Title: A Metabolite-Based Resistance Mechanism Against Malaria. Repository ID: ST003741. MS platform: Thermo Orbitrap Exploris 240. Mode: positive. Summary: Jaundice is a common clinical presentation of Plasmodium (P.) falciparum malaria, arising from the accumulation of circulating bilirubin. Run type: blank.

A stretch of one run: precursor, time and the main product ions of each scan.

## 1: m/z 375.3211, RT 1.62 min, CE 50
61.6662 : 0.73,
61.9035 : 0.81,
64.2511 : 0.84,
77.7103 : 0.76,
131.7633 : 0.82,
267.8195 : 1.00,
349.1490 : 0.91

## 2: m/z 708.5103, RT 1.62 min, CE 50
103.0874 : 0.14,
111.1172 : 0.15,
224.9150 : 0.17,
251.0471 : 0.15,
327.0778 : 0.74,
362.4173 : 0.15,
383.1411 : 0.58,
386.4583 : 0.18,
413.4739 : 0.16,
439.2045 : 0.49,
495.2640 : 0.87,
551.3253 : 1.00,
607.3906 : 0.41,
659.0491 : 0.17

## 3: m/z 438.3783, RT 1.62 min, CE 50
53.4646 : 0.51,
89.0596 : 1.00,
127.4533 : 0.41,
211.8808 : 0.36,
288.0123 : 0.44

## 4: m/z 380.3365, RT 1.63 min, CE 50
55.1045 : 0.85,
58.9750 : 0.89,
70.1951 : 0.85,
81.6949 : 0.97,
94.6487 : 0.94,
132.6594 : 0.81,
146.5868 : 0.96,
308.3160 : 0.88,
319.1222 : 1.00

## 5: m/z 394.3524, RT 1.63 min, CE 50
89.0597 : 0.56,
115.9095 : 0.31,
134.0961 : 0.39,
323.2576 : 1.00,
394.3479 : 0.77

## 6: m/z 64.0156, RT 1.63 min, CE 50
47.5366 : 1.00,
56.8038 : 0.99

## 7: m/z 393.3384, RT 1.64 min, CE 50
58.9983 : 0.16,
85.9663 : 0.13,
205.1991 : 0.16,
250.1581 : 0.15,
251.1663 : 0.35,
303.9157 : 0.13,
322.2528 : 1.00

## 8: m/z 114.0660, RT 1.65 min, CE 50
44.0494 : 1.00,
114.0653 : 0.62

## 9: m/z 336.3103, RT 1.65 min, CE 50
57.0701 : 1.00,
77.8751 : 0.82,
150.9966 : 0.90,
154.1651 : 0.89,
278.7205 : 0.87,
316.3795 : 0.84

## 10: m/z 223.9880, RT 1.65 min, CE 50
51.2844 : 0.87,
181.6619 : 1.00,
182.4721 : 0.95,
202.5268 : 0.96

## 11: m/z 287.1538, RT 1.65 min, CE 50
64.9433 : 0.14,
68.0680 : 0.18,
77.9856 : 0.15,
81.0698 : 0.26,
89.9379 : 0.14,
97.0046 : 0.32,
105.1420 : 0.14,
130.8665 : 0.16,
177.0680 : 0.49,
180.0806 : 1.00,
181.0880 : 0.23

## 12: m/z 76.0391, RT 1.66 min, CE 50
41.3651 : 0.17,
43.2763 : 0.14,
60.9340 : 0.14,
76.0392 : 1.00

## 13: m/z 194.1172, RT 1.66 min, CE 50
58.0650 : 0.26,
60.0921 : 0.12,
78.9408 : 0.13,
135.0442 : 1.00,
194.1172 : 0.59

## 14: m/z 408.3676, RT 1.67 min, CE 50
89.0598 : 1.00,
300.7332 : 0.60,
308.7070 : 0.61,
314.5762 : 0.69

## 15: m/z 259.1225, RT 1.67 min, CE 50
58.0208 : 0.28,
127.9161 : 0.33,
149.1814 : 0.28,
167.0731 : 1.00,
259.1229 : 0.38

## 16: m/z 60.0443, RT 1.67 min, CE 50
42.0338 : 0.01,
43.0178 : 0.31,
60.0443 : 1.00

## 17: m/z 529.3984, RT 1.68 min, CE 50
86.0965 : 0.65,
104.1067 : 1.00,
124.9997 : 0.27,
184.0737 : 0.95

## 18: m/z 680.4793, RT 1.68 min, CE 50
78.3326 : 1.00,
82.8322 : 0.82,
84.3085 : 0.86,
301.5055 : 0.90

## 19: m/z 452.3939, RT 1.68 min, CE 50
89.0597 : 1.00,
98.0152 : 0.45,
109.0202 : 0.44,
134.1239 : 0.44,
183.7959 : 0.42,
196.0036 : 0.41,
196.8039 : 0.42

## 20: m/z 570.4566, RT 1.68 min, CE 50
71.5747 : 0.76,
84.1275 : 0.82,
86.4462 : 0.86,
89.0596 : 1.00,
189.2537 : 0.80,
277.8622 : 0.85,
309.8481 : 0.88

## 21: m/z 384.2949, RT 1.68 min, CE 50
57.3982 : 0.54,
59.0490 : 1.00,
61.3938 : 0.57,
77.6769 : 0.58,
92.7895 : 0.54,
177.4911 : 0.47,
241.3469 : 0.51

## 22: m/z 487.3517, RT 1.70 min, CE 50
77.8735 : 0.73,
119.9236 : 0.83,
139.1792 : 0.81,
163.9388 : 0.78,
276.2007 : 0.94,
334.7507 : 0.80,
340.8563 : 0.82,
397.1683 : 1.00

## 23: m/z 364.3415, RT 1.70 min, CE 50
64.1141 : 0.91,
110.2034 : 0.97,
161.8792 : 0.87,
162.2843 : 1.00,
225.7021 : 0.91

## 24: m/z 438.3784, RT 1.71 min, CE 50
89.0596 : 1.00,
93.1219 : 0.39,
133.0847 : 0.63,
144.8758 : 0.38,
215.9224 : 0.40,
217.0520 : 0.40,
375.1314 : 0.43

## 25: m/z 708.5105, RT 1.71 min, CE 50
125.9499 : 0.22,
206.1764 : 0.22,
327.0789 : 0.92,
383.1407 : 0.73,
439.2052 : 0.82,
495.2675 : 0.87,
551.3231 : 1.00,
607.3944 : 0.73

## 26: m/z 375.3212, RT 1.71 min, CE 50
51.0242 : 0.95,
61.1304 : 0.91,
95.4202 : 1.00,
95.4604 : 0.84,
116.5426 : 0.87,
222.3199 : 0.95,
280.2038 : 0.98

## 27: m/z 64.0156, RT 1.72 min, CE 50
50.6765 : 1.00,
59.2276 : 1.00

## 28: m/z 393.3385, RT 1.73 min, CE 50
57.9103 : 0.12,
251.1685 : 0.27,
322.2522 : 1.00,
363.3904 : 0.13,
382.1270 : 0.11

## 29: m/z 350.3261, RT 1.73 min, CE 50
53.6199 : 0.95,
63.3103 : 1.00,
93.9591 : 0.94

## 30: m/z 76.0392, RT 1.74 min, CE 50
58.9608 : 0.26,
76.0392 : 1.00

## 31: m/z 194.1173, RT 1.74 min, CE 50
58.0651 : 0.26,
107.0495 : 0.25,
111.0023 : 0.10,
135.0441 : 1.00,
194.1170 : 0.49

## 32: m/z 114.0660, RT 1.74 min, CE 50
44.0494 : 1.00,
55.0627 : 0.16,
71.9396 : 0.13,
83.0854 : 0.15,
114.0658 : 0.87

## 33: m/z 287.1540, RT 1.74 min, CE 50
97.0051 : 0.25,
99.0800 : 0.17,
167.1503 : 0.16,
177.0680 : 0.69,
180.0806 : 1.00,
181.0894 : 0.15,
227.1363 : 0.15

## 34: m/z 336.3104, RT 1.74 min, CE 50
111.0051 : 0.87,
163.0696 : 0.99,
259.2607 : 0.87,
306.2411 : 1.00

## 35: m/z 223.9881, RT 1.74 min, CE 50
58.5506 : 0.87,
62.1008 : 0.74,
68.5689 : 0.86,
69.8350 : 0.79,
118.0392 : 1.00,
169.4800 : 0.85

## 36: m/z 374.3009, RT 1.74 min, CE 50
75.7882 : 0.79,
110.3641 : 0.82,
156.7243 : 1.00,
285.2910 : 0.79

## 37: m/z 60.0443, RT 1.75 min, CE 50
42.0337 : 0.01,
43.0178 : 0.31,
60.0443 : 1.00

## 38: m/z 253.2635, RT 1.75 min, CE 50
76.4536 : 0.17,
85.0759 : 0.30,
89.8878 : 0.17,
130.4147 : 0.18,
139.7979 : 0.15,
253.2652 : 1.00

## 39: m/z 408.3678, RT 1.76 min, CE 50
71.9845 : 1.00,
81.0403 : 0.89,
221.9862 : 0.97,
256.0993 : 0.94,
294.8845 : 0.98

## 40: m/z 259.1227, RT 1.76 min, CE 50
59.2233 : 0.26,
63.0664 : 0.32,
77.1551 : 0.28,
92.1457 : 0.33,
95.7670 : 0.27,
102.8230 : 0.28,
123.8095 : 0.29,
147.2832 : 0.26,
167.0732 : 1.00,
259.1230 : 0.48

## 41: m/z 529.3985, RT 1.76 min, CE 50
86.0963 : 0.50,
104.1072 : 0.60,
118.9038 : 0.38,
130.1227 : 0.41,
184.0729 : 1.00,
361.7068 : 0.41

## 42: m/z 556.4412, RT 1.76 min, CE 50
72.0250 : 0.96,
85.8933 : 0.93,
89.0598 : 1.00,
157.0672 : 0.88

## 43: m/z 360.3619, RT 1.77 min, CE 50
58.0651 : 0.58,
70.9667 : 0.36,
79.0091 : 0.35,
91.0546 : 1.00,
248.8639 : 0.43,
360.3645 : 0.83

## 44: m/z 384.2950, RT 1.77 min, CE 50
55.9573 : 0.54,
59.0491 : 1.00,
59.7783 : 0.62,
66.9537 : 0.58,
76.6202 : 0.53,
80.6484 : 0.63,
152.3061 : 0.54

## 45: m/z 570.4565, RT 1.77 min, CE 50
69.1603 : 0.92,
89.0600 : 1.00,
299.4614 : 0.96

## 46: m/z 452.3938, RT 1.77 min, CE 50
62.9368 : 0.53,
67.8897 : 0.62,
89.0598 : 1.00,
99.9972 : 0.68,
200.2452 : 0.49,
293.9874 : 0.50,
432.0975 : 0.57

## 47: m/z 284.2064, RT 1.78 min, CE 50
89.8283 : 0.93,
118.8418 : 1.00,
122.4206 : 0.92,
226.6335 : 0.99,
279.7531 : 0.93

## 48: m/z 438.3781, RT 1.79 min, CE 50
65.9711 : 0.53,
89.0599 : 1.00,
133.0862 : 0.62,
144.1353 : 0.53,
332.2426 : 0.64

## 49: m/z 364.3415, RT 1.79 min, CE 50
56.9311 : 0.94,
110.9378 : 0.91,
238.7620 : 0.90,
247.7990 : 1.00

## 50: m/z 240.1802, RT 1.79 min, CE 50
50.6593 : 0.97,
52.2899 : 0.97,
61.7123 : 1.00,
79.4714 : 0.91

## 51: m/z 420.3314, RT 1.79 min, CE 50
53.6459 : 1.00,
79.9792 : 0.82,
185.1133 : 0.87

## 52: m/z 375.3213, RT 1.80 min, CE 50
67.0490 : 0.85,
67.7385 : 0.77,
94.1531 : 1.00,
194.7360 : 0.76,
312.8488 : 0.81,
366.3698 : 0.80

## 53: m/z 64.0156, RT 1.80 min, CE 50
42.4730 : 1.00,
54.1513 : 0.94,
62.2144 : 0.81

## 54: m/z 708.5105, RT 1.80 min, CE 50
208.9206 : 0.22,
327.0785 : 1.00,
383.1413 : 0.50,
411.7964 : 0.23,
439.2026 : 0.65,
495.2661 : 0.92,
551.3308 : 0.80,
607.3880 : 0.33,
694.8541 : 0.25

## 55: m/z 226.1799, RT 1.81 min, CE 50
63.5904 : 0.87,
95.1491 : 1.00,
207.0569 : 0.81

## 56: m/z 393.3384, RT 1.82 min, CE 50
136.1563 : 0.10,
206.9533 : 0.10,
241.9833 : 0.10,
250.1592 : 0.10,
251.1671 : 0.20,
322.2522 : 1.00,
322.2903 : 0.11,
325.7868 : 0.11

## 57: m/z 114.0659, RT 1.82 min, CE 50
44.0495 : 0.98,
97.9555 : 0.18,
99.0386 : 0.19,
114.0660 : 1.00

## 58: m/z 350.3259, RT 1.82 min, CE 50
62.9120 : 1.00,
63.4628 : 0.78,
79.0032 : 0.72,
83.3543 : 0.84,
125.8687 : 0.77,
212.3147 : 0.72,
312.4349 : 0.92

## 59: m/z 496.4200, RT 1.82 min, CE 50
89.0597 : 1.00,
103.8532 : 0.53,
128.0410 : 0.67,
143.8407 : 0.63

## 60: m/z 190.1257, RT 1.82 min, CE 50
66.8875 : 0.68,
70.1323 : 0.59,
72.4540 : 0.73,
74.9338 : 0.67,
106.5230 : 0.64,
190.1259 : 1.00
